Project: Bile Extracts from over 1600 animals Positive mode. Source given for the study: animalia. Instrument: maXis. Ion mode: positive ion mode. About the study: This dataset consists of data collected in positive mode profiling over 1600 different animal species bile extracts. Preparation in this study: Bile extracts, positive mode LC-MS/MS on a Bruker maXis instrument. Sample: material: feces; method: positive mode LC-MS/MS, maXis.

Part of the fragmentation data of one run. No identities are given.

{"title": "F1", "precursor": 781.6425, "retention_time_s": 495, "data": [[184.075,99],[226.949,28],[301.046,26],[301.143,163],[391.310,35],[391.372,134],[392.384,31],[393.308,28],[413.153,24],[413.263,1000],[413.341,20],[414.213,50],[414.270,303],[415.268,67],[431.267,27],[777.558,25],[778.502,39],[778.583,36]]}

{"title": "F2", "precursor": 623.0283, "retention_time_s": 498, "data": [[200.954,72],[204.976,107],[216.921,72],[245.938,101],[331.929,145],[332.909,62],[333.955,80],[351.958,109],[353.929,92],[373.952,65],[393.941,77],[393.975,143],[413.972,147],[415.979,159],[416.958,94],[455.987,235],[457.992,81],[475.995,224],[477.989,500],[539.891,75],[539.933,109],[540.010,786],[540.979,62],[541.014,119],[557.960,98],[558.018,299],[605.103,60],[623.031,1000]]}

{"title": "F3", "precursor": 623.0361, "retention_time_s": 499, "data": [[200.954,92],[216.917,119],[226.956,96],[248.984,83],[287.951,80],[289.946,101],[290.005,81],[291.921,74],[291.941,79],[301.139,65],[331.944,190],[333.946,63],[351.957,144],[352.946,58],[373.967,63],[393.967,263],[411.989,86],[413.983,185],[415.967,93],[455.988,178],[457.981,112],[475.993,314],[477.989,532],[539.881,66],[540.005,1000],[541.004,124],[558.011,399],[623.033,660]]}

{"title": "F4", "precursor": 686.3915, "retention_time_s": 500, "data": [[158.970,76],[184.022,55],[184.072,1000],[200.954,275],[226.958,165],[232.908,59],[286.999,55],[349.005,109],[349.058,573],[350.062,94],[352.895,90],[360.324,102],[407.326,87],[506.450,56]]}

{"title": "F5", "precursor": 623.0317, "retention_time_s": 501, "data": [[185.952,74],[226.956,77],[269.935,86],[287.945,100],[289.942,85],[290.926,129],[291.935,95],[301.138,145],[311.958,112],[329.956,88],[331.941,123],[333.943,89],[349.964,88],[351.966,135],[353.952,115],[373.967,97],[393.969,275],[413.968,180],[415.968,180],[455.982,246],[457.984,126],[475.992,368],[477.988,530],[539.903,77],[540.003,929],[541.002,182],[558.019,440],[623.032,1000]]}

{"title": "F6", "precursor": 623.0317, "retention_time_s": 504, "data": [[125.993,162],[158.967,74],[216.927,82],[247.927,60],[287.949,70],[289.926,80],[290.917,70],[311.949,86],[329.978,55],[331.953,72],[351.951,66],[352.942,62],[353.957,75],[391.980,64],[393.971,185],[413.959,140],[413.992,121],[415.957,76],[455.986,140],[457.991,94],[475.993,181],[477.987,384],[539.911,55],[540.001,1000],[540.951,55],[540.991,82],[558.015,344],[623.031,815]]}

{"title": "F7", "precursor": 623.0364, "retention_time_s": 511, "data": [[158.970,71],[216.925,79],[226.957,79],[287.945,83],[289.949,118],[329.952,96],[331.950,133],[333.949,66],[351.960,72],[353.959,99],[354.944,89],[373.949,78],[391.979,81],[393.968,244],[413.925,67],[413.970,195],[414.971,111],[415.970,199],[455.978,157],[457.979,67],[475.937,72],[475.997,305],[477.984,424],[478.976,67],[540.002,1000],[541.016,124],[558.019,392],[623.031,839]]}

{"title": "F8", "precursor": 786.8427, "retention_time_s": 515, "data": [[101.066,54],[135.006,112],[158.963,111],[174.955,102],[183.989,40],[184.074,1000],[185.078,51],[200.949,153],[216.929,48],[218.927,46],[226.952,69],[242.941,149],[244.976,64],[252.886,60],[254.915,34],[310.835,37],[310.923,201],[336.919,53],[378.907,173],[380.941,49],[405.312,38],[420.913,34],[446.772,52],[446.909,100],[484.808,48],[647.501,36]]}

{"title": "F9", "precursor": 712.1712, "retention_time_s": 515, "data": [[137.133,22],[158.971,36],[164.934,27],[166.919,27],[174.953,37],[200.953,96],[201.120,22],[226.951,96],[244.846,21],[244.969,21],[368.892,24],[404.922,43],[436.884,23],[437.187,57],[440.767,21],[528.490,36],[652.472,26],[707.156,25],[708.175,112],[708.923,21],[709.171,1000],[710.010,28],[710.169,531],[712.175,155]]}

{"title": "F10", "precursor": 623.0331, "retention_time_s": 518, "data": [[158.966,290],[184.878,69],[200.952,159],[216.921,154],[226.951,207],[244.924,71],[269.989,90],[289.867,70],[289.944,129],[309.958,71],[331.950,192],[351.964,117],[353.958,90],[393.936,118],[393.973,165],[413.985,187],[415.932,110],[415.968,150],[419.401,111],[455.980,158],[476.000,167],[477.986,411],[540.014,1000],[540.989,119],[558.017,465],[558.955,72],[621.431,73],[623.042,926]]}

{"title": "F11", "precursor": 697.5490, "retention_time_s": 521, "data": [[105.074,31],[132.985,30],[146.982,26],[158.954,28],[184.077,39],[184.883,49],[190.923,39],[200.955,72],[216.897,35],[226.950,48],[245.067,27],[252.163,37],[299.099,25],[299.181,69],[301.071,44],[301.139,1000],[302.087,37],[302.143,152],[303.130,36],[326.914,26],[378.880,25],[419.405,230],[420.388,41],[514.411,29],[514.462,59],[515.465,52],[601.375,25],[649.383,25]]}

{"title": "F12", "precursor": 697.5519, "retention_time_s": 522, "data": [[158.964,79],[164.932,28],[184.882,46],[200.949,162],[213.028,36],[226.957,93],[242.933,30],[252.275,31],[270.964,32],[301.140,1000],[302.143,159],[326.918,26],[354.822,33],[419.312,42],[419.392,214],[420.400,64],[452.756,25],[514.319,32],[514.452,55],[638.423,31],[694.207,28],[694.445,28]]}

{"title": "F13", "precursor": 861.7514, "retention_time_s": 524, "data": [[135.004,103],[158.965,198],[183.976,54],[184.076,1000],[185.078,55],[190.928,48],[200.952,115],[216.926,159],[226.951,295],[258.911,73],[270.983,57],[294.942,45],[320.874,72],[326.890,52],[329.155,44],[336.922,56],[352.909,58],[456.846,99],[461.363,42],[463.368,42],[469.329,112],[524.751,41],[582.304,51],[859.200,48]]}

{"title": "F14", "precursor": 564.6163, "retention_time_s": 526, "data": [[97.102,26],[130.163,43],[135.116,29],[154.005,24],[158.935,32],[158.965,260],[184.885,26],[186.217,50],[200.954,25],[211.213,47],[226.953,416],[238.099,24],[253.119,33],[264.271,37],[265.266,28],[283.245,29],[284.294,27],[294.910,26],[298.347,25],[311.292,32],[362.916,26],[501.406,25],[561.422,29],[562.413,34],[562.465,24],[564.616,1000]]}

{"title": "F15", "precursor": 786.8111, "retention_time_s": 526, "data": [[158.963,78],[170.029,42],[174.958,142],[184.074,1000],[194.967,43],[200.956,290],[204.988,69],[216.906,45],[218.924,42],[226.949,148],[227.876,42],[242.935,101],[244.973,115],[252.876,111],[310.927,273],[320.837,45],[328.193,40],[336.927,93],[342.900,73],[378.836,57],[378.912,114],[388.837,43],[419.385,81],[448.800,39],[514.889,42],[598.855,53]]}

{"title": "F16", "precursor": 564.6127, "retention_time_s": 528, "data": [[134.999,84],[153.059,52],[158.965,302],[159.016,36],[209.117,40],[211.214,58],[216.917,48],[226.866,46],[226.951,451],[239.249,51],[283.256,48],[312.853,43],[355.073,40],[401.355,36],[561.412,38],[562.575,44],[564.619,1000]]}

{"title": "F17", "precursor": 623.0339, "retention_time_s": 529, "data": [[158.966,118],[200.951,314],[213.002,86],[216.917,189],[216.942,80],[226.953,160],[248.977,108],[269.942,92],[274.933,142],[291.998,89],[331.959,340],[349.958,88],[351.913,69],[351.960,111],[354.923,95],[393.909,103],[393.980,298],[394.973,114],[413.983,199],[415.977,242],[455.984,319],[475.990,380],[477.987,300],[540.006,899],[541.003,122],[558.019,454],[559.016,102],[623.035,1000]]}

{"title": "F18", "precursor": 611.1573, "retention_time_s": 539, "data": [[134.966,55],[135.003,99],[146.958,43],[158.966,92],[184.891,49],[200.952,1000],[201.947,38],[206.897,42],[216.921,76],[223.109,32],[226.951,86],[270.971,51],[336.921,82],[608.610,76],[609.169,51],[609.374,32],[609.436,40],[609.520,49],[611.159,721]]}

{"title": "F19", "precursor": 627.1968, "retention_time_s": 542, "data": [[135.007,114],[158.965,198],[200.954,176],[216.922,115],[218.919,83],[226.872,41],[226.950,396],[288.010,44],[291.207,41],[301.065,51],[301.142,105],[301.210,42],[302.128,37],[349.069,35],[624.008,79],[625.184,37],[625.306,45],[627.194,1000]]}

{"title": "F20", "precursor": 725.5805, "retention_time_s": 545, "data": [[106.955,25],[135.001,27],[158.970,40],[184.890,61],[200.938,30],[200.961,33],[216.927,40],[218.917,38],[226.952,77],[244.979,36],[252.885,29],[260.953,25],[270.966,34],[299.177,61],[301.141,1000],[302.116,59],[302.148,120],[303.149,59],[320.860,27],[352.903,39],[388.842,30],[420.881,35],[445.432,25],[447.429,279],[448.377,30],[448.420,55],[595.350,30],[685.398,34]]}

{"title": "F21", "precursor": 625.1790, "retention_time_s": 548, "data": [[125.989,48],[158.964,284],[200.940,65],[200.960,84],[216.923,214],[218.916,72],[226.950,194],[227.956,83],[283.257,54],[311.290,55],[340.359,68],[352.887,54],[373.963,55],[393.971,79],[415.970,60],[455.978,50],[476.002,82],[478.994,60],[540.017,173],[540.994,78],[558.029,129],[559.009,70],[602.018,81],[621.912,89],[622.030,1000],[623.025,300],[623.167,52],[625.176,354]]}

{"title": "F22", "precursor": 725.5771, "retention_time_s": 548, "data": [[135.009,52],[158.961,80],[184.892,79],[200.954,261],[216.927,285],[217.932,49],[218.927,47],[226.952,359],[255.958,53],[294.937,57],[301.017,54],[301.142,1000],[301.204,47],[302.142,340],[320.860,73],[326.883,45],[352.917,54],[388.858,45],[422.898,45],[447.429,140],[448.395,47],[448.442,106],[456.843,55],[545.362,45],[655.503,64],[685.436,51],[686.440,65],[723.163,49]]}

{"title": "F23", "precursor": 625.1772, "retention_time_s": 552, "data": [[158.965,186],[183.058,37],[200.955,38],[216.923,114],[218.922,82],[226.896,57],[226.952,195],[270.942,38],[301.138,138],[302.149,53],[310.949,38],[311.298,61],[312.308,64],[331.950,79],[340.353,96],[347.237,35],[352.012,35],[354.896,46],[393.969,95],[413.976,40],[455.989,91],[475.995,82],[539.998,178],[541.011,54],[558.026,69],[622.023,1000],[623.030,358],[625.179,246]]}

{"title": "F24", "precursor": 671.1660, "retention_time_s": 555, "data": [[135.007,90],[138.040,30],[158.949,31],[158.967,74],[177.166,39],[199.005,29],[200.957,167],[201.945,42],[216.942,36],[226.952,63],[235.091,32],[270.980,64],[283.262,30],[301.000,31],[312.306,29],[336.949,30],[356.872,30],[378.918,29],[629.375,36],[643.196,41],[668.669,31],[669.189,50],[669.507,33],[671.167,1000]]}

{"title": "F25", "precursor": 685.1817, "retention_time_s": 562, "data": [[158.968,16],[216.921,47],[218.918,14],[226.915,13],[226.956,87],[227.958,15],[246.086,14],[268.930,14],[301.141,26],[336.907,15],[336.928,19],[344.871,15],[348.257,13],[355.077,15],[360.297,21],[403.228,16],[410.857,19],[411.882,16],[414.980,14],[560.486,24],[574.305,14],[681.513,13],[682.488,19],[682.520,32],[683.178,28],[683.448,17],[683.512,23],[685.178,1000]]}

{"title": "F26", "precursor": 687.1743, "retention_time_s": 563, "data": [[140.071,24],[200.956,99],[216.930,47],[218.915,29],[226.953,62],[272.009,20],[280.874,22],[282.018,22],[560.489,30],[684.218,21],[684.969,27],[685.181,1000],[685.295,28],[685.431,95],[687.180,477]]}

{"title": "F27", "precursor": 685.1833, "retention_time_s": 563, "data": [[158.964,76],[175.956,29],[184.064,31],[200.959,70],[212.936,33],[216.888,30],[216.918,110],[217.909,29],[218.922,44],[226.046,39],[226.942,87],[336.925,35],[342.834,28],[342.870,29],[343.259,30],[366.877,32],[422.891,30],[560.501,27],[681.528,38],[682.184,31],[683.139,30],[683.207,37],[683.238,36],[683.409,31],[685.178,1000]]}

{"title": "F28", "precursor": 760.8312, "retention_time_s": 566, "data": [[120.990,48],[158.963,147],[174.951,61],[184.074,72],[200.902,45],[200.952,153],[216.924,375],[218.914,119],[226.951,1000],[227.953,45],[242.939,53],[284.898,54],[286.921,61],[294.935,61],[332.294,53],[336.906,65],[352.882,124],[352.901,146],[353.921,47],[354.897,98],[362.923,74],[378.910,51],[386.204,47],[420.881,127],[715.455,46]]}

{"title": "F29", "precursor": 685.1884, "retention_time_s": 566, "data": [[158.969,37],[200.954,59],[216.854,40],[216.927,87],[218.922,42],[225.046,37],[226.889,41],[226.928,117],[226.955,215],[228.968,40],[270.965,42],[284.911,51],[343.901,37],[346.867,55],[350.081,41],[352.904,46],[359.127,41],[362.939,47],[412.847,54],[421.016,36],[480.246,46],[480.927,51],[617.419,38],[681.541,39],[683.190,44],[683.534,78],[685.183,1000]]}

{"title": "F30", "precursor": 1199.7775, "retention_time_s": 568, "data": [[158.966,16],[162.052,16],[226.952,51],[270.983,11],[294.931,12],[362.911,12],[378.908,9],[420.882,10],[430.906,21],[430.938,33],[498.887,14],[556.877,11],[569.378,10],[570.379,9],[588.799,9],[729.308,11],[731.419,17],[1188.006,9],[1197.619,10],[1197.669,19],[1197.773,27],[1199.778,1000]]}

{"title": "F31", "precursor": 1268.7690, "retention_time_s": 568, "data": [[158.971,84],[216.892,58],[219.155,56],[226.953,181],[270.987,66],[290.950,55],[336.922,79],[352.904,55],[362.932,111],[410.791,53],[488.878,61],[1199.443,62],[1199.781,1000],[1200.363,57],[1200.547,81],[1200.634,98],[1200.785,632],[1201.767,387],[1202.772,139]]}

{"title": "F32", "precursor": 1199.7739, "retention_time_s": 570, "data": [[135.004,30],[158.961,81],[200.948,33],[216.926,39],[218.923,52],[226.952,372],[270.981,33],[294.940,49],[336.905,40],[352.905,45],[362.926,134],[404.921,27],[420.881,72],[430.907,108],[488.804,35],[488.861,46],[613.469,36],[656.794,28],[663.471,32],[770.777,27],[792.787,33],[1197.655,41],[1197.764,54],[1199.773,1000]]}

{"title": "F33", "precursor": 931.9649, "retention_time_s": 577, "data": [[186.224,96],[218.922,74],[226.953,401],[242.273,54],[242.939,51],[243.939,62],[267.134,56],[268.304,215],[270.975,122],[294.933,70],[336.926,51],[352.864,52],[352.911,53],[354.888,62],[362.927,67],[420.871,67],[430.916,66],[453.366,85],[453.473,853],[454.482,266],[462.850,53],[475.419,139],[475.460,572],[476.463,259],[477.465,63],[479.490,1000],[480.491,307],[530.821,52]]}

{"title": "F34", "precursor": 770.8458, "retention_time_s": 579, "data": [[134.991,33],[158.964,203],[200.943,34],[209.109,21],[216.918,51],[226.871,24],[226.951,1000],[227.958,30],[228.971,23],[270.982,55],[294.906,25],[294.933,28],[299.184,21],[319.233,28],[362.889,38],[362.921,171],[430.906,33],[506.885,21],[767.096,25],[767.158,128],[768.141,97],[769.153,59]]}

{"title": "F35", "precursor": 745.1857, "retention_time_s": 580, "data": [[109.110,38],[135.004,78],[158.949,46],[158.963,56],[184.902,37],[200.952,1000],[201.960,69],[216.932,63],[226.951,293],[237.079,38],[243.953,39],[270.972,281],[271.989,35],[284.910,37],[320.935,36],[336.873,39],[336.932,160],[338.965,37],[362.928,71],[404.909,118],[463.200,39],[472.911,42],[554.981,38],[613.456,35],[741.689,37],[743.173,62],[743.422,37],[745.188,688]]}

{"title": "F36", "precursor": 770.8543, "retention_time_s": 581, "data": [[158.970,162],[200.874,21],[200.952,32],[216.936,21],[226.899,54],[226.952,1000],[227.962,43],[244.984,33],[270.964,22],[294.942,58],[362.926,202],[363.904,25],[378.919,20],[422.878,22],[430.845,20],[430.921,55],[447.885,22],[472.906,37],[491.422,28],[639.504,37],[766.984,24],[767.116,36],[767.148,40],[768.140,41],[769.114,21],[769.161,23]]}

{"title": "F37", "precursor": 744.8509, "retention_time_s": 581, "data": [[158.972,135],[197.021,53],[200.952,1000],[223.106,55],[226.953,509],[268.939,124],[270.004,67],[270.977,347],[294.939,128],[301.129,71],[312.002,55],[336.925,666],[338.965,59],[344.921,57],[362.918,78],[404.905,211],[406.960,55],[419.391,55],[430.911,73],[472.903,165],[476.154,59],[540.898,71],[542.424,55],[676.900,56],[727.610,58],[743.177,63]]}

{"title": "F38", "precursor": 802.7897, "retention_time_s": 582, "data": [[135.003,57],[158.965,218],[174.957,43],[179.029,48],[184.074,274],[185.078,64],[200.951,300],[216.901,60],[216.924,134],[226.953,1000],[244.978,64],[262.958,48],[270.958,58],[270.982,120],[294.942,64],[326.891,111],[329.994,48],[336.931,82],[349.023,44],[349.068,60],[362.897,43],[362.932,88],[394.853,50],[430.927,61],[462.870,49],[474.890,47],[475.474,71],[666.520,46]]}

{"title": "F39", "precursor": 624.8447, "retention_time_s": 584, "data": [[158.963,115],[187.003,29],[200.951,109],[216.924,159],[218.929,56],[226.952,207],[232.928,26],[289.945,27],[301.144,37],[331.964,26],[340.359,32],[351.968,38],[352.939,32],[414.973,35],[455.984,44],[457.962,29],[457.991,26],[475.951,49],[475.989,31],[477.997,56],[540.014,204],[541.015,41],[558.002,55],[621.512,39],[621.911,39],[622.029,1000],[622.516,51],[623.035,214]]}

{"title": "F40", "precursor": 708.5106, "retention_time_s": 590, "data": [[158.963,71],[200.951,190],[216.924,96],[226.943,81],[244.992,40],[383.153,51],[439.201,173],[495.268,1000],[496.215,54],[496.269,222],[497.236,69],[497.283,78],[551.330,824],[552.331,369],[553.339,108],[607.308,115],[607.388,520],[608.294,49],[608.349,119],[608.414,176],[609.392,114],[639.446,89],[639.501,68],[663.451,267],[664.368,72],[664.424,70],[664.458,96],[706.431,41]]}

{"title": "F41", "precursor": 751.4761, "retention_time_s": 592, "data": [[135.006,39],[148.048,28],[158.970,82],[163.006,32],[200.956,66],[206.895,29],[216.928,35],[226.952,199],[233.121,29],[252.853,32],[284.888,45],[327.231,29],[329.189,28],[392.869,37],[410.876,32],[615.355,34],[615.497,1000],[616.502,279],[617.500,61],[685.321,49],[685.433,465],[686.380,80],[686.436,202],[687.426,60],[709.347,43],[709.393,36],[710.378,40],[727.441,30]]}

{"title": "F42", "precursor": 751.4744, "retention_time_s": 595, "data": [[158.966,61],[200.947,51],[216.923,53],[226.953,193],[243.929,54],[244.984,48],[333.245,59],[353.969,38],[362.930,43],[410.853,41],[515.422,37],[615.349,40],[615.495,1000],[616.419,58],[616.500,506],[617.474,69],[617.512,91],[685.375,91],[685.434,396],[686.374,49],[686.441,169],[687.418,37],[687.453,51],[709.344,37],[709.395,105],[710.378,48],[749.207,44]]}

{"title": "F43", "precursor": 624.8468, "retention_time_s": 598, "data": [[103.014,39],[135.003,41],[158.967,165],[216.881,53],[216.925,269],[218.920,80],[226.952,370],[267.947,36],[286.955,38],[301.136,48],[311.292,33],[312.276,36],[340.362,33],[341.374,33],[393.968,112],[414.978,38],[415.982,51],[455.977,53],[476.003,68],[478.978,34],[540.007,199],[540.974,41],[558.015,69],[621.854,67],[621.923,85],[622.027,1000],[622.939,46],[623.032,199]]}

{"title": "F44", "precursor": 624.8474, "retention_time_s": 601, "data": [[148.992,55],[158.967,151],[216.920,240],[218.916,63],[226.950,346],[247.927,39],[287.003,47],[301.141,63],[311.278,82],[341.349,42],[352.896,43],[391.959,40],[393.960,38],[413.971,48],[415.980,75],[455.958,55],[476.003,44],[477.978,84],[495.987,36],[539.992,134],[541.013,51],[557.981,35],[621.644,57],[621.693,64],[621.900,52],[622.028,1000],[622.686,68],[623.034,216]]}

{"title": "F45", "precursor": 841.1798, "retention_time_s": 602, "data": [[135.007,28],[158.965,144],[200.934,27],[216.921,37],[226.952,1000],[228.953,20],[232.919,22],[270.984,32],[294.944,102],[336.928,61],[362.862,27],[362.926,256],[430.914,135],[431.912,25],[839.033,74],[839.177,787],[839.580,21],[841.170,706]]}

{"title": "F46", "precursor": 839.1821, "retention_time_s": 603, "data": [[158.967,24],[200.952,9],[223.061,18],[226.866,7],[226.903,10],[226.954,268],[227.960,10],[228.040,9],[294.941,28],[299.040,10],[299.063,15],[300.063,9],[301.059,12],[336.931,7],[355.070,14],[356.076,13],[359.034,11],[362.927,60],[373.083,7],[375.087,6],[420.881,6],[430.093,6],[430.919,51],[431.902,7],[431.926,9],[488.904,7],[566.878,8],[839.179,1000]]}

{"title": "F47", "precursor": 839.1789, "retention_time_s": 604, "data": [[107.971,13],[158.966,31],[200.956,18],[216.921,11],[218.927,16],[223.073,14],[225.065,10],[226.905,32],[226.953,404],[227.923,14],[227.964,20],[243.949,10],[294.947,38],[299.067,15],[355.082,25],[356.071,30],[357.067,9],[358.040,10],[359.005,9],[362.928,161],[371.094,11],[373.087,11],[429.096,9],[430.912,92],[431.896,12],[498.909,20],[566.880,11],[839.178,1000]]}

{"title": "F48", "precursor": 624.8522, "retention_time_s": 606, "data": [[158.965,110],[175.052,40],[176.059,37],[185.951,39],[191.109,43],[200.956,91],[216.923,252],[218.921,77],[226.952,348],[292.931,36],[294.938,41],[301.134,62],[302.147,31],[311.292,61],[311.943,37],[351.947,45],[352.882,33],[393.975,55],[413.973,31],[415.974,58],[455.984,33],[475.991,68],[477.996,35],[540.015,120],[558.024,46],[622.031,1000],[622.705,56],[623.034,288]]}

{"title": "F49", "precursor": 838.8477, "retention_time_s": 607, "data": [[158.949,40],[158.970,155],[216.925,31],[226.953,1000],[227.933,56],[227.958,47],[294.938,195],[295.938,36],[336.936,34],[355.029,27],[357.080,33],[362.884,127],[362.927,646],[363.937,30],[404.898,31],[430.909,607],[431.091,30],[431.922,57],[432.928,27],[472.903,41],[498.901,199],[558.866,33],[566.871,94],[566.900,96],[567.462,26],[567.883,38],[634.892,56],[770.980,25]]}

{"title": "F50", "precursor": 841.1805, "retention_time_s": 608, "data": [[135.005,55],[158.967,150],[162.047,27],[200.954,81],[216.921,33],[226.953,1000],[227.954,36],[294.940,161],[298.024,33],[336.903,24],[336.932,61],[352.886,22],[359.131,20],[362.924,269],[363.936,38],[379.926,24],[410.004,22],[420.896,26],[430.910,160],[431.915,21],[498.827,22],[498.900,36],[503.466,34],[504.489,40],[838.971,36],[839.054,46],[839.183,443],[841.177,435]]}

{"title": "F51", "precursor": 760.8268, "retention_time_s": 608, "data": [[135.004,101],[158.963,197],[184.061,53],[200.953,317],[216.923,493],[217.069,53],[218.921,218],[226.884,73],[226.951,1000],[270.979,85],[284.913,133],[294.931,110],[304.172,63],[307.965,57],[336.924,97],[352.900,169],[354.891,91],[404.911,67],[420.886,121],[430.887,80],[481.524,56],[691.525,79],[694.525,85],[758.596,61]]}
